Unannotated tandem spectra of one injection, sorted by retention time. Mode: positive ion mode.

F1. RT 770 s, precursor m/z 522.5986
83.086	2,
104.108	3,
105.115	2,
125.002	2,
131.065	2,
150.026	2,
184.073	14,
233.113	2,
235.149	2,
237.220	2,
241.162	2,
266.153	2,
268.303	5,
270.318	3,
277.135	2,
296.306	2,
298.349	3,
299.349	5,
338.211	2,
351.256	2,
391.223	2,
416.036	2,
423.262	2,
436.293	2,
505.425	3,
506.529	3,
520.578	3,
522.599	100

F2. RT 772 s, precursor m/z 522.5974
81.069	2,
135.122	2,
149.062	1,
184.074	8,
185.076	2,
225.224	1,
256.172	2,
256.264	4,
258.102	2,
268.296	5,
270.313	5,
296.325	2,
297.333	2,
298.342	7,
299.060	2,
299.345	2,
364.792	1,
375.253	2,
399.792	1,
408.252	1,
446.440	2,
475.288	1,
475.488	2,
490.431	1,
520.343	2,
520.578	1,
520.981	2,
522.597	100

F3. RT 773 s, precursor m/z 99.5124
78.998	19,
88.003	100,
89.002	23,
93.002	16,
94.113	7,
97.009	70,
98.007	26

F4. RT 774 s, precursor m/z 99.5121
78.999	21,
79.998	8,
80.935	9,
88.003	37,
88.997	9,
97.011	100,
98.009	41

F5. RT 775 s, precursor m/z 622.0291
184.077	2,
185.948	2,
212.916	2,
225.931	2,
227.963	2,
248.917	2,
267.936	2,
269.935	3,
270.923	2,
289.944	2,
290.927	2,
309.954	2,
321.238	2,
327.204	2,
331.957	2,
339.248	10,
340.257	2,
373.964	2,
393.971	3,
415.968	2,
455.982	3,
475.993	4,
477.992	4,
540.007	10,
558.009	3,
619.491	26,
620.497	10,
622.033	100

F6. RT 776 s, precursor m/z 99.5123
78.999	67,
88.003	67,
88.083	7,
93.051	6,
97.010	100,
98.008	43

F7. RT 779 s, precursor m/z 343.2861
82.063	6,
86.099	7,
104.104	3,
111.116	4,
125.001	2,
183.902	3,
184.074	100,
185.076	8,
213.116	3,
225.151	3,
230.863	3,
236.245	3,
239.239	2,
249.257	3,
250.252	3,
253.182	2,
255.977	2,
257.267	3,
263.919	4,
264.268	67,
265.272	18,
266.266	4,
300.111	2,
326.098	2,
341.145	2,
343.286	5

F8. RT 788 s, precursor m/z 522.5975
85.027	3,
97.102	4,
127.148	2,
137.095	2,
165.071	2,
184.073	12,
193.047	2,
222.053	3,
225.052	2,
226.038	2,
235.209	2,
236.073	4,
263.000	2,
264.273	2,
268.291	2,
269.303	2,
270.314	7,
273.327	2,
291.184	2,
298.352	7,
313.377	2,
485.384	2,
502.614	2,
519.299	2,
519.483	2,
520.383	13,
520.961	2,
522.597	100

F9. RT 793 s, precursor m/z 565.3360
84.090	7,
85.104	5,
110.105	4,
118.091	4,
120.086	4,
131.084	5,
132.096	4,
133.093	4,
134.106	4,
211.095	4,
221.230	5,
251.050	4,
282.279	8,
282.308	5,
299.303	4,
300.310	6,
310.313	16,
311.308	6,
400.325	4,
409.177	4,
447.434	4,
507.384	4,
562.320	4,
562.450	4,
562.497	23,
563.378	5,
563.495	15,
565.334	100

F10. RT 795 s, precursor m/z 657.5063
136.062	3,
184.073	14,
191.949	3,
193.087	3,
202.012	3,
223.092	3,
227.138	4,
233.182	3,
233.237	3,
250.112	4,
319.232	10,
329.171	4,
343.081	3,
389.286	3,
399.275	3,
412.182	4,
426.331	4,
464.332	4,
529.474	3,
615.414	4,
619.427	5,
653.400	9,
654.320	5,
654.384	54,
655.366	8,
655.393	8,
655.517	6,
657.506	100

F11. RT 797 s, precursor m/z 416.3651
111.042	2,
111.078	2,
123.044	2,
123.079	4,
138.068	4,
150.067	21,
151.075	90,
152.081	13,
153.061	3,
164.080	2,
177.090	2,
184.070	5,
191.106	20,
192.116	2,
281.181	2,
319.249	2,
401.333	2,
416.366	100

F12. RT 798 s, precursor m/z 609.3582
81.071	3,
93.074	2,
101.059	3,
110.061	3,
179.099	2,
183.104	3,
199.073	3,
205.060	4,
223.090	3,
245.219	2,
265.097	2,
267.125	2,
269.083	2,
282.279	6,
287.110	5,
292.332	2,
308.300	3,
310.319	3,
311.256	3,
319.201	2,
338.178	2,
379.249	3,
450.306	3,
461.470	3,
546.534	3,
607.309	5,
607.487	4,
609.358	100

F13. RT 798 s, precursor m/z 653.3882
83.086	3,
99.084	3,
117.091	4,
127.081	2,
159.114	3,
163.117	2,
170.999	3,
173.126	2,
181.085	2,
183.101	4,
207.173	3,
238.168	4,
253.126	2,
275.127	2,
321.229	3,
338.281	2,
351.137	2,
367.174	2,
367.257	2,
389.263	3,
469.216	2,
517.504	3,
524.316	2,
581.443	2,
617.397	4,
625.628	2,
651.487	6,
653.388	100

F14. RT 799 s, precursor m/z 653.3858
85.029	2,
89.059	3,
101.071	3,
121.059	3,
155.028	3,
169.050	3,
191.123	3,
203.030	3,
225.110	2,
227.085	7,
239.091	2,
240.998	3,
255.068	3,
281.287	3,
287.122	2,
337.172	3,
355.071	3,
370.198	3,
395.167	3,
403.187	2,
429.394	3,
566.576	2,
581.275	3,
616.416	4,
643.362	3,
650.490	3,
651.371	3,
653.385	100

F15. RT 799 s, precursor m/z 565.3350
93.072	4,
97.064	4,
137.058	3,
199.059	3,
219.210	4,
223.091	3,
243.094	3,
262.256	5,
281.286	3,
282.274	7,
283.283	4,
291.244	4,
299.305	3,
310.309	10,
312.321	7,
327.343	2,
348.287	3,
433.359	4,
436.159	3,
503.287	4,
526.474	3,
543.012	3,
545.522	4,
562.485	8,
563.321	3,
563.350	4,
563.421	2,
565.334	100

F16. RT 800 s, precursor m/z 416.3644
107.049	3,
118.087	1,
119.088	1,
122.072	4,
123.010	1,
123.082	5,
124.087	2,
150.065	9,
150.093	2,
151.076	64,
152.083	12,
161.057	2,
161.093	1,
164.080	2,
170.107	2,
184.075	2,
191.104	11,
205.120	3,
211.078	1,
217.159	1,
219.142	2,
231.015	2,
239.997	2,
277.293	2,
330.191	2,
335.760	1,
414.293	1,
416.366	100

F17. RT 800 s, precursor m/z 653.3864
111.118	3,
121.064	3,
123.047	3,
170.056	2,
172.995	3,
181.083	2,
184.073	7,
203.039	2,
216.067	4,
226.083	3,
227.089	3,
231.000	3,
231.056	3,
243.082	4,
278.216	3,
295.149	3,
315.135	3,
319.231	3,
377.264	3,
410.781	2,
489.682	2,
599.513	3,
617.410	3,
634.546	5,
649.466	3,
650.544	3,
651.452	3,
653.389	100

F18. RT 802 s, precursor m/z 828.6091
86.096	3,
125.000	6,
184.073	100,
185.076	7,
808.586	13,
809.588	6,
810.601	15,
811.605	7,
826.594	3

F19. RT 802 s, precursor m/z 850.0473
125.000	7,
184.073	100,
185.076	6,
563.982	2,
808.000	17,
808.995	2,
834.601	19,
835.604	9,
836.608	3,
850.049	4

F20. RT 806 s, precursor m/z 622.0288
81.073	3,
111.121	3,
122.027	2,
125.130	2,
139.148	2,
182.968	2,
186.963	2,
210.915	2,
225.930	6,
227.926	3,
228.911	4,
229.923	4,
245.936	4,
287.951	2,
289.941	3,
292.923	2,
309.998	2,
334.948	2,
351.958	3,
352.933	2,
395.967	2,
413.980	2,
415.970	2,
477.986	5,
540.001	11,
558.011	4,
620.425	2,
622.030	100

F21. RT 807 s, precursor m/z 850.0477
125.000	5,
184.073	100,
185.077	3,
212.914	2,
675.990	2,
807.999	22,
809.011	3,
834.606	17,
835.603	8,
836.605	3,
850.050	4

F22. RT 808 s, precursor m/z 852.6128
86.096	3,
124.998	6,
184.073	100,
185.076	5,
808.001	19,
809.014	3,
834.602	11,
835.608	7,
836.603	2,
852.607	2

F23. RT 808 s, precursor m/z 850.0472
86.096	3,
125.000	7,
184.073	100,
185.076	7,
212.915	2,
245.937	3,
299.929	2,
675.986	4,
807.998	21,
808.998	5,
834.599	19,
835.610	7,
836.614	2

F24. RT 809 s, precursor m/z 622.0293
95.084	2,
167.937	2,
226.913	2,
227.930	3,
228.907	2,
244.926	2,
245.936	2,
247.934	5,
267.941	2,
285.955	4,
287.947	3,
289.948	4,
309.949	2,
329.957	2,
331.954	6,
351.953	2,
353.953	2,
373.963	2,
393.975	4,
413.970	2,
455.997	2,
457.981	2,
476.000	5,
477.989	6,
540.006	17,
558.016	6,
619.394	2,
622.030	100

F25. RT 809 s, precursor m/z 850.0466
86.098	3,
124.999	9,
146.981	3,
184.074	100,
185.076	3,
245.934	2,
299.061	2,
355.071	5,
665.518	3,
666.514	3,
667.524	2,
807.927	3,
808.003	31,
808.989	8,
834.606	20,
835.609	10,
836.608	4,
847.637	3,
850.048	3

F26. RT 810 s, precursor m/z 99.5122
78.995	12,
88.005	78,
89.002	12,
97.011	100,
98.005	51

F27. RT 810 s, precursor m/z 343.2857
77.006	12,
86.096	11,
107.084	10,
123.042	11,
124.999	32,
137.098	7,
138.057	11,
156.107	10,
174.110	8,
184.074	100,
194.192	11,
195.069	11,
236.234	13,
239.086	10,
239.111	9,
248.084	12,
255.117	10,
256.268	9,
257.249	10,
259.886	7,
264.266	95,
265.147	9,
267.269	10,
322.191	10,
325.257	8,
341.046	8,
341.138	9,
341.360	9

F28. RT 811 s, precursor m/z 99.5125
78.999	25,
84.946	5,
88.003	44,
88.999	16,
89.031	4,
97.009	100,
98.009	8

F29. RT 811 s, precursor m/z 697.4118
86.096	4,
125.000	12,
166.062	2,
184.074	100,
697.413	13

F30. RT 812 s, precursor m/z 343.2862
82.066	4,
83.086	8,
85.099	8,
86.090	5,
95.086	5,
113.131	6,
125.000	6,
139.908	6,
171.011	8,
175.111	5,
180.177	5,
184.074	100,
185.082	4,
197.078	5,
207.104	4,
207.174	8,
209.073	8,
236.238	12,
239.113	5,
256.263	4,
264.268	58,
265.211	7,
265.274	10,
285.182	7,
285.306	9,
323.185	5,
341.368	7,
343.287	18

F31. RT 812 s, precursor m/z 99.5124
78.999	17,
83.998	13,
85.022	15,
88.005	82,
89.002	12,
92.924	8,
97.010	100,
98.008	13

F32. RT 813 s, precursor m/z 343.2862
79.051	6,
81.063	5,
85.106	6,
86.097	21,
97.098	5,
98.981	6,
103.083	6,
105.000	4,
115.964	5,
124.999	10,
127.072	5,
137.060	4,
170.989	3,
182.085	5,
184.074	100,
185.080	4,
191.178	4,
222.217	4,
223.092	7,
228.030	5,
255.116	6,
257.278	6,
264.268	34,
265.250	6,
274.198	5,
308.238	7,
341.065	5,
341.155	6

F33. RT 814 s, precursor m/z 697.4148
86.095	3,
125.000	10,
166.062	2,
184.073	100,
697.415	11

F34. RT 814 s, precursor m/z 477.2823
111.082	3,
140.081	3,
142.999	5,
155.022	4,
166.018	3,
167.069	3,
184.073	4,
193.079	4,
226.196	4,
229.118	3,
231.107	3,
251.048	8,
299.105	4,
307.109	3,
340.051	4,
342.226	3,
403.309	4,
407.186	4,
419.205	3,
434.139	3,
439.309	5,
444.194	4,
445.066	3,
474.318	4,
475.222	3,
475.281	4,
475.381	4,
477.282	100

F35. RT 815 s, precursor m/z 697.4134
86.098	2,
125.000	11,
166.061	3,
184.073	100,
697.413	14

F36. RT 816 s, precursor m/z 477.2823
87.044	4,
97.104	9,
139.072	4,
141.014	5,
153.048	5,
155.004	4,
166.098	4,
181.121	4,
189.019	6,
195.064	3,
226.090	5,
251.042	3,
272.160	4,
275.133	7,
319.123	5,
321.075	4,
328.176	3,
332.136	4,
339.158	3,
365.157	4,
387.316	3,
403.277	5,
407.227	5,
429.257	4,
433.399	7,
445.369	4,
474.280	4,
477.280	100

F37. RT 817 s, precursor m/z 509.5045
123.117	5,
124.086	5,
133.087	5,
165.055	4,
211.147	6,
226.217	9,
231.017	5,
234.120	5,
237.110	6,
239.143	4,
243.115	6,
253.262	13,
254.192	4,
254.250	66,
255.256	10,
271.272	13,
281.296	19,
282.280	100,
283.282	18,
284.289	6,
298.125	4,
299.301	16,
310.301	8,
339.143	4,
451.197	4,
466.543	4,
507.275	5,
509.509	67

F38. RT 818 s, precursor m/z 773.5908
86.096	3,
124.999	8,
184.073	100,
185.077	11,
186.076	2,
385.274	3,
769.593	11,
770.597	7,
773.589	4

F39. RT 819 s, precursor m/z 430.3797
119.086	2,
121.064	2,
135.081	2,
136.088	2,
137.095	5,
149.096	3,
163.112	7,
164.083	16,
165.091	72,
166.095	7,
177.092	4,
191.108	4,
201.129	2,
205.124	7,
219.139	2,
430.381	100

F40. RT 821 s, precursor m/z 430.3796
85.101	1,
109.102	1,
121.066	2,
136.088	3,
137.095	4,
149.095	3,
159.118	1,
163.113	9,
164.083	15,
165.091	65,
166.094	10,
177.092	4,
177.127	2,
187.110	2,
191.107	3,
205.123	8,
206.128	2,
219.138	3,
303.232	2,
430.380	100

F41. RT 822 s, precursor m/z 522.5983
104.108	2,
115.967	2,
119.955	2,
184.074	5,
185.077	2,
207.038	2,
209.112	1,
222.091	2,
223.110	3,
225.043	2,
225.114	1,
237.117	2,
241.100	2,
265.139	1,
270.317	7,
271.322	2,
277.181	2,
295.145	1,
298.350	7,
301.061	2,
333.167	2,
349.203	2,
375.263	1,
391.225	2,
495.829	2,
519.375	2,
520.347	1,
522.598	100

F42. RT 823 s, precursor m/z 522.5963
97.066	1,
111.042	2,
115.073	3,
137.007	2,
147.065	2,
157.088	2,
184.077	4,
199.066	1,
223.065	4,
225.045	4,
236.253	2,
236.985	2,
265.108	2,
268.295	2,
270.315	4,
296.326	2,
298.345	3,
299.068	2,
321.131	1,
395.244	1,
444.350	2,
446.226	2,
450.337	1,
463.199	2,
480.500	2,
519.809	2,
520.343	3,
522.598	100

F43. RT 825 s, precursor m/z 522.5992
153.987	2,
158.985	1,
176.012	2,
183.066	2,
184.069	4,
185.044	2,
215.137	2,
223.060	2,
225.043	3,
226.048	2,
229.159	2,
237.109	2,
269.299	2,
270.314	5,
271.321	2,
298.346	2,
299.035	2,
305.834	2,
309.181	2,
337.122	2,
365.163	2,
373.262	2,
377.167	2,
410.203	1,
449.215	2,
519.468	2,
520.335	3,
522.597	100

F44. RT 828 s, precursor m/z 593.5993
81.075	4,
91.058	5,
125.001	5,
134.107	4,
149.044	5,
169.087	4,
184.068	5,
185.008	4,
192.185	6,
221.077	6,
253.102	5,
253.761	4,
268.049	4,
271.118	4,
280.104	4,
280.266	4,
294.245	4,
297.166	4,
309.327	32,
310.311	100,
311.316	34,
312.318	7,
319.201	8,
326.093	5,
327.335	22,
335.168	4,
590.557	10,
593.592	63

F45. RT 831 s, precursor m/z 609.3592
101.059	2,
112.069	2,
139.073	2,
165.161	2,
172.033	2,
191.097	2,
197.075	3,
209.076	2,
214.122	2,
216.066	2,
233.085	2,
243.080	2,
244.086	2,
282.287	2,
306.289	2,
309.337	2,
310.308	6,
327.336	3,
365.176	2,
371.103	2,
537.270	2,
539.275	3,
563.361	2,
565.590	3,
607.254	2,
607.325	2,
607.389	2,
609.358	100

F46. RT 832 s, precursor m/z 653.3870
123.118	2,
125.020	2,
155.034	4,
181.089	2,
183.065	4,
188.999	3,
216.055	2,
217.125	4,
239.129	3,
264.094	2,
287.122	2,
290.170	2,
358.211	2,
360.113	2,
399.237	2,
403.193	2,
419.198	3,
474.316	3,
524.470	2,
541.270	2,
564.286	2,
569.267	2,
586.458	3,
608.420	7,
609.419	10,
651.329	3,
651.446	2,
653.390	100

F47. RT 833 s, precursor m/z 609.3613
85.102	3,
125.001	2,
135.032	2,
135.113	2,
137.052	2,
233.153	2,
233.173	2,
259.106	2,
271.129	2,
282.281	2,
284.268	2,
285.023	2,
297.166	2,
325.299	3,
330.279	2,
333.201	2,
341.349	2,
346.220	2,
376.176	2,
377.228	2,
460.349	2,
465.215	2,
486.926	2,
566.590	2,
605.585	2,
606.943	2,
607.305	2,
609.356	100

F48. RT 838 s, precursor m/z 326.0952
115.965	10,
123.084	6,
123.117	6,
158.965	5,
166.033	5,
183.060	7,
192.875	7,
195.098	5,
202.875	6,
228.894	5,
233.903	28,
234.058	6,
243.882	8,
249.158	6,
255.122	5,
261.892	35,
263.895	15,
268.059	6,
279.907	15,
280.900	6,
281.898	14,
284.913	8,
285.072	8,
296.048	26,
298.048	6,
305.976	5,
311.072	32,
326.098	100

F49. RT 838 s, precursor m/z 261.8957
104.074	35,
113.058	36,
116.971	25,
152.983	25,
158.870	54,
176.003	32,
180.077	68,
183.107	40,
187.974	31,
189.122	31,
215.891	28,
216.891	61,
228.889	51,
233.898	100,
235.897	44,
245.099	54,
251.911	44,
260.200	82

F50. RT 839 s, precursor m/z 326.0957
116.972	9,
137.058	9,
141.092	5,
162.134	5,
167.028	6,
174.991	6,
197.087	8,
210.883	8,
216.887	9,
217.884	13,
235.896	6,
243.887	21,
251.912	6,
261.896	33,
262.897	13,
263.872	5,
263.896	6,
268.054	15,
269.053	7,
279.899	9,
280.911	6,
286.904	7,
296.051	19,
297.052	15,
311.073	30,
312.080	15,
324.085	5,
326.093	100

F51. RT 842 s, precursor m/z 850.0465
123.043	5,
137.097	6,
146.984	11,
165.943	7,
175.991	8,
184.073	100,
191.140	6,
214.144	6,
227.927	9,
245.938	8,
258.016	6,
283.999	9,
461.229	6,
476.314	8,
507.257	8,
651.532	7,
665.508	8,
667.528	7,
675.969	8,
778.530	6,
792.521	7,
807.997	70,
809.011	9,
809.054	7,
834.603	8,
846.623	9,
848.487	5,
850.050	13

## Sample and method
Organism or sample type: Homo sapiens
Acquired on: maXis 4G
Preparation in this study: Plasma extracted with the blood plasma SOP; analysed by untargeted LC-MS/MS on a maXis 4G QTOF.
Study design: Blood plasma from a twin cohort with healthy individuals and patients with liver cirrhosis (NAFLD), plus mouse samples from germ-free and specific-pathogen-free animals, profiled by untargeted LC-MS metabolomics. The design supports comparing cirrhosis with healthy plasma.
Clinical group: healthy
Material: blood plasma
Project: Nobel twin study blood plasma
Tags: blood, serum, twins, NAFLD, Cirrhosis
